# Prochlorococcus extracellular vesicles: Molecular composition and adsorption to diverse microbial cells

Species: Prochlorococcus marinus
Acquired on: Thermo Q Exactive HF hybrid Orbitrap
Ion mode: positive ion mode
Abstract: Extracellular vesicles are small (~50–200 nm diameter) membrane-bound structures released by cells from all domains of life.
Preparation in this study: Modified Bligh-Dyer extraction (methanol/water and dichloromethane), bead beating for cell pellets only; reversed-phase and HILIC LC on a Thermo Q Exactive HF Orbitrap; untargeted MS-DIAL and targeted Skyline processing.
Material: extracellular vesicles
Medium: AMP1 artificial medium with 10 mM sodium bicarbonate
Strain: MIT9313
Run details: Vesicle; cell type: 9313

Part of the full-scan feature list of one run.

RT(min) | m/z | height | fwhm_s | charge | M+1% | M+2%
6.89 | 332.186 | 5.1e4 | 242 | - | - | -
6.89 | 172.133 | 4.4e4 | 74 | - | - | -
6.89 | 266.173 | 4.3e4 | 12 | - | - | -
6.89 | 305.157 | 4.1e4 | 22 | - | - | -
6.89 | 91.095 | 3.9e4 | 15 | - | - | -
6.91 | 96.056 | 1.6e5 | 87 | - | - | -
6.91 | 84.081 | 5.2e4 | 42 | - | - | -
6.91 | 147.080 | 4.9e4 | 12 | - | - | -
6.91 | 227.139 | 4.0e4 | 19 | - | - | -
6.92 | 189.114 | 7.7e4 | 89 | - | - | -
6.92 | 106.065 | 5.9e4 | 24 | - | - | -
6.92 | 166.086 | 5.0e4 | 107 | - | - | -
6.92 | 392.291 | 4.2e4 | 39 | - | - | -
6.92 | 130.065 | 4.0e4 | 29 | - | - | -
6.94 | 207.124 | 6.3e4 | 148 | - | - | -
6.94 | 193.170 | 4.3e4 | 21 | - | - | -
6.94 | 150.091 | 4.1e4 | 9 | - | - | -
6.96 | 223.217 | 4.2e4 | 31 | - | - | -
6.97 | 147.113 | 1.1e5 | 230 | - | - | -
6.97 | 231.116 | 7.1e4 | 28 | - | - | -
6.97 | 150.128 | 5.9e4 | 278 | - | - | -
6.97 | 137.090 | 4.1e4 | 11 | - | - | -
6.97 | 116.144 | 4.0e4 | 9 | - | - | -
6.99 | 120.102 | 4.0e4 | 8 | - | - | -
7.00 | 156.102 | 5.0e4 | 289 | - | - | -
7.00 | 128.090 | 3.9e4 | 24 | - | - | -
7.02 | 425.287 | 4.4e4 | 5 | - | - | -
7.02 | 136.076 | 3.9e4 | 11 | - | - | -
7.03 | 125.090 | 6.2e4 | 166 | - | - | -
7.03 | 197.128 | 6.1e4 | 72 | - | - | -
7.03 | 142.061 | 5.9e4 | 193 | - | - | -
7.03 | 724.506 | 4.1e4 | 10 | - | - | -
7.05 | 211.119 | 9.6e4 | 107 | - | - | -
7.05 | 162.103 | 8.5e4 | 91 | - | - | -
7.07 | 177.077 | 8.5e4 | 138 | - | - | -
7.07 | 168.088 | 6.0e4 | 65 | - | - | -
7.07 | 199.119 | 5.5e4 | 46 | - | - | -
7.07 | 407.375 | 5.3e4 | 66 | - | - | -
7.07 | 115.557 | 4.8e4 | 7 | - | - | -
7.07 | 91.051 | 4.6e4 | 7 | - | - | -
7.07 | 171.088 | 4.4e4 | 21 | - | - | -
7.07 | 147.080 | 4.4e4 | 34 | - | - | -
7.08 | 178.109 | 1.1e5 | 92 | - | - | -
7.08 | 236.128 | 5.8e4 | 245 | - | - | -
7.10 | 391.285 | 6.3e4 | 126 | - | - | -
7.10 | 165.139 | 5.4e4 | 227 | - | - | -
7.10 | 399.308 | 4.3e4 | 9 | - | - | -
7.10 | 247.166 | 4.1e4 | 23 | - | - | -
7.10 | 432.280 | 4.1e4 | 6 | - | - | -
7.10 | 179.118 | 4.0e4 | 7 | - | - | -
7.11 | 300.192 | 8.5e4 | 86 | - | - | -
7.11 | 332.185 | 4.7e4 | 8 | - | - | -
7.11 | 129.070 | 4.2e4 | 29 | - | - | -
7.11 | 294.952 | 4.0e4 | 12 | - | - | -
7.13 | 335.985 | 6.0e4 | 37 | - | - | -
7.13 | 201.160 | 5.7e4 | 329 | - | - | -
7.13 | 301.260 | 4.7e4 | 20 | - | - | -
7.13 | 680.479 | 4.0e4 | 14 | - | - | -
7.15 | 175.098 | 2.4e5 | 163 | - | - | -
7.15 | 148.087 | 2.0e5 | 131 | - | - | -
7.15 | 202.109 | 1.7e5 | 98 | - | - | -
7.15 | 304.175 | 1.0e5 | 54 | - | - | -
7.15 | 259.255 | 7.7e4 | 49 | - | - | -
7.15 | 185.092 | 7.0e4 | 50 | - | - | -
7.15 | 220.119 | 6.6e4 | 151 | - | - | -
7.15 | 395.125 | 6.3e4 | 93 | - | - | -
7.15 | 232.119 | 6.2e4 | 44 | - | - | -
7.15 | 152.093 | 5.6e4 | 95 | - | - | -
7.15 | 183.088 | 5.2e4 | 48 | - | - | -
7.15 | 187.127 | 4.8e4 | 59 | - | - | -
7.15 | 154.072 | 4.7e4 | 11 | - | - | -
7.15 | 164.107 | 4.4e4 | 10 | - | - | -
7.16 | 204.124 | 6.4e4 | 46 | - | - | -
7.16 | 224.044 | 4.5e4 | 34 | - | - | -
7.16 | 334.022 | 4.0e4 | 5 | - | - | -
7.18 | 146.117 | 1.8e5 | 142 | - | - | -
7.18 | 188.093 | 1.5e5 | 114 | - | - | -
7.18 | 177.114 | 1.2e5 | 113 | - | - | -
7.18 | 169.108 | 1.0e5 | 97 | - | - | -
7.18 | 210.113 | 7.0e4 | 179 | - | - | -
7.18 | 154.061 | 6.0e4 | 95 | - | - | -
7.18 | 197.103 | 5.8e4 | 210 | - | - | -
7.18 | 214.108 | 5.3e4 | 60 | - | - | -
7.18 | 365.136 | 5.3e4 | 28 | - | - | -
7.18 | 172.097 | 4.7e4 | 16 | - | - | -
7.18 | 179.154 | 4.7e4 | 38 | - | - | -
7.18 | 138.092 | 4.3e4 | 31 | - | - | -
7.18 | 239.223 | 4.0e4 | 10 | - | - | -
7.19 | 161.082 | 8.9e4 | 110 | - | - | -
7.19 | 165.102 | 5.7e4 | 110 | - | - | -
7.21 | 236.164 | 4.6e4 | 10 | - | - | -
7.22 | 164.082 | 1.0e5 | 96 | - | - | -
7.22 | 208.181 | 8.2e4 | 75 | - | - | -
7.22 | 111.075 | 6.3e4 | 58 | - | - | -
7.22 | 167.922 | 6.2e4 | 43 | - | - | -
7.22 | 165.924 | 6.1e4 | 46 | - | - | -
7.22 | 121.076 | 5.2e4 | 97 | - | - | -
7.22 | 185.115 | 5.1e4 | 26 | - | - | -
7.22 | 388.254 | 4.6e4 | 26 | - | - | -
7.22 | 350.326 | 4.3e4 | 15 | - | - | -
7.22 | 192.124 | 4.3e4 | 6 | - | - | -
7.22 | 245.150 | 4.2e4 | 14 | - | - | -
7.24 | 183.113 | 5.6e4 | 200 | - | - | -
7.24 | 425.287 | 4.8e4 | 9 | - | - | -
7.24 | 91.095 | 4.7e4 | 13 | - | - | -
7.24 | 250.144 | 4.6e4 | 26 | - | - | -
7.24 | 152.118 | 4.5e4 | 108 | - | - | -
7.26 | 124.898 | 9.9e4 | 44 | - | - | -
7.26 | 337.983 | 9.3e4 | 47 | - | - | -
7.26 | 120.102 | 5.6e4 | 46 | - | - | -
7.26 | 160.097 | 5.2e4 | 85 | - | - | -
7.27 | 588.456 | 6.3e4 | 186 | - | - | -
7.27 | 113.060 | 6.0e4 | 125 | - | - | -
7.27 | 183.149 | 4.5e4 | 27 | - | - | -
7.27 | 86.097 | 4.3e4 | 10 | - | - | -
7.29 | 383.218 | 4.5e4 | 21 | - | - | -
7.32 | 120.066 | 4.0e4 | 32 | - | - | -
7.33 | 226.211 | 1.1e5 | 105 | - | - | -
7.33 | 130.065 | 4.1e4 | 50 | - | - | -
7.37 | 225.982 | 1.2e5 | 42 | - | - | -
7.37 | 150.077 | 4.9e4 | 98 | - | - | -
7.38 | 211.180 | 1.1e5 | 562 | - | - | -
7.38 | 172.109 | 6.3e4 | 105 | - | - | -
7.38 | 803.559 | 5.0e4 | 13 | - | - | -
7.38 | 210.124 | 4.8e4 | 12 | - | - | -
7.42 | 213.123 | 7.2e4 | 124 | - | - | -
7.42 | 84.058 | 5.0e4 | 316 | - | - | -
7.43 | 227.980 | 1.6e5 | 39 | - | - | -
7.43 | 160.133 | 8.8e4 | 96 | - | - | -
7.43 | 218.103 | 6.0e4 | 125 | - | - | -
7.43 | 172.133 | 5.2e4 | 47 | - | - | -
7.43 | 115.557 | 4.4e4 | 25 | - | - | -
7.43 | 261.160 | 4.2e4 | 14 | - | - | -
7.43 | 252.144 | 3.9e4 | 16 | - | - | -
7.45 | 194.129 | 4.8e4 | 14 | - | - | -
7.45 | 332.186 | 4.4e4 | 22 | - | - | -
7.45 | 166.087 | 3.9e4 | 5 | - | - | -
7.46 | 107.050 | 5.5e4 | 120 | - | - | -
7.46 | 141.202 | 4.8e4 | 12 | - | - | -
7.46 | 85.051 | 4.2e4 | 17 | - | - | -
7.49 | 154.072 | 4.2e4 | 13 | - | - | -
7.51 | 198.124 | 5.2e4 | 87 | - | - | -
7.53 | 143.067 | 4.6e4 | 7 | - | - | -
7.54 | 195.149 | 4.7e4 | 51 | - | - | -
7.54 | 239.223 | 3.9e4 | 18 | - | - | -
7.56 | 242.223 | 5.0e5 | 83 | 1 | 14 | -
7.56 | 191.111 | 5.6e4 | 42 | - | - | -
7.56 | 171.088 | 5.6e4 | 40 | - | - | -
7.56 | 183.124 | 5.2e4 | 121 | - | - | -
7.56 | 473.147 | 4.7e4 | 15 | - | - | -
7.56 | 264.146 | 4.4e4 | 17 | - | - | -
7.58 | 415.104 | 4.8e4 | 32 | - | - | -
7.58 | 181.040 | 4.7e4 | 17 | - | - | -
7.58 | 225.123 | 4.0e4 | 11 | - | - | -
7.59 | 209.201 | 4.7e4 | 21 | - | - | -
7.59 | 151.061 | 4.4e4 | 37 | - | - | -
7.59 | 164.118 | 3.9e4 | 19 | - | - | -
7.61 | 136.051 | 2.0e5 | 36 | - | - | -
7.61 | 141.202 | 5.9e4 | 7 | - | - | -
7.62 | 238.191 | 4.4e4 | 32 | - | - | -
7.62 | 365.136 | 3.9e4 | 23 | - | - | -
7.64 | 107.072 | 4.7e4 | 29 | - | - | -
7.65 | 352.201 | 7.8e4 | 124 | - | - | -
7.65 | 162.112 | 4.0e4 | 18 | - | - | -
7.65 | 383.218 | 3.9e4 | 9 | - | - | -
7.69 | 156.990 | 5.4e4 | 27 | - | - | -
7.69 | 288.944 | 4.3e4 | 6 | - | - | -
7.70 | 199.108 | 4.2e4 | 26 | - | - | -
7.72 | 134.102 | 5.3e4 | 24 | - | - | -
7.72 | 155.054 | 5.1e4 | 11 | - | - | -
7.72 | 252.144 | 4.8e4 | 45 | - | - | -
7.72 | 301.260 | 4.6e4 | 29 | - | - | -
7.73 | 105.074 | 1.3e5 | 117 | - | - | -
7.73 | 156.113 | 5.7e4 | 121 | - | - | -
7.73 | 137.107 | 4.7e4 | 140 | - | - | -
7.73 | 165.102 | 4.2e4 | 18 | - | - | -
7.73 | 208.119 | 4.1e4 | 16 | - | - | -
7.75 | 148.097 | 3.8e5 | 158 | - | - | -
7.75 | 137.082 | 3.5e5 | 99 | - | - | -
7.75 | 134.071 | 1.4e5 | 135 | - | - | -
7.75 | 144.077 | 1.3e5 | 118 | - | - | -
7.75 | 264.159 | 5.5e4 | 159 | - | - | -
7.75 | 216.124 | 5.3e4 | 201 | - | - | -
7.75 | 120.973 | 5.1e4 | 20 | - | - | -
7.75 | 91.051 | 5.0e4 | 23 | - | - | -
7.75 | 149.023 | 4.7e4 | 57 | - | - | -
7.75 | 99.069 | 4.7e4 | 97 | - | - | -
7.75 | 224.042 | 4.4e4 | 43 | - | - | -
7.75 | 209.103 | 4.0e4 | 15 | - | - | -
7.77 | 106.087 | 3.2e5 | 505 | - | - | -
7.77 | 157.108 | 1.6e5 | 143 | - | - | -
7.77 | 155.129 | 9.5e4 | 116 | - | - | -
7.77 | 141.547 | 7.9e4 | 68 | - | - | -
7.77 | 205.108 | 7.1e4 | 104 | - | - | -
7.77 | 131.081 | 6.9e4 | 138 | - | - | -
7.77 | 212.033 | 6.7e4 | 26 | - | - | -
7.77 | 176.139 | 5.8e4 | 39 | - | - | -
7.77 | 192.124 | 4.6e4 | 52 | - | - | -
7.77 | 207.059 | 4.2e4 | 6 | - | - | -
7.77 | 436.152 | 3.9e4 | 20 | - | - | -
